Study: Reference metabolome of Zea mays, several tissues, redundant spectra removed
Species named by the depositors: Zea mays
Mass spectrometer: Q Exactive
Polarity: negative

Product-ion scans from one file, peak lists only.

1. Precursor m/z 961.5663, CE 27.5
78.959 4
110.985 4
279.233 100
280.236 5
447.252 28

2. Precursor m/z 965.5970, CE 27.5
281.249 100
282.252 4
449.268 28

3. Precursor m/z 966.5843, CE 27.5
279.233 100
447.252 34

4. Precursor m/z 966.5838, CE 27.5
78.959 4
279.233 100
447.252 34

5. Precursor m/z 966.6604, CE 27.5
81.035 1
83.050 7
160.041 2
162.056 5
188.035 1
206.046 2
225.161 3
226.164 2
451.332 1
452.334 2
453.337 2
904.672 4
905.671 11
906.675 27
966.661 100

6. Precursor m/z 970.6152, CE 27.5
281.249 100
449.268 32

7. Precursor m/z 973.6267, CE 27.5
78.959 5
281.249 100
478.294 36

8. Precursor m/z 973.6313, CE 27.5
171.103 9
211.134 7
265.076 5
267.092 6
349.169 4
421.191 18
461.223 25
521.281 5
543.301 9
561.313 9
643.389 4
661.400 100
662.407 4

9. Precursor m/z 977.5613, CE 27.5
78.959 11
85.030 4
110.985 10
113.024 5
167.011 9
279.233 100
280.236 4
447.252 45
529.302 25

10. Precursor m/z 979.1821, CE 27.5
99.926 11
116.929 100

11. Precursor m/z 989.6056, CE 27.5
71.014 4
89.024 4
101.024 6
279.233 17
293.213 9
311.171 10
311.223 100
397.135 12
415.146 7

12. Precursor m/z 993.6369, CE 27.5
89.024 5
101.024 5
141.129 4
279.233 16
297.244 8
315.254 100
397.136 15
415.145 4

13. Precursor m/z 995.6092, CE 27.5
78.959 18
140.012 7
196.038 10
279.233 100
476.279 62

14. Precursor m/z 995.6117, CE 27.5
78.959 5
279.233 100
476.279 35
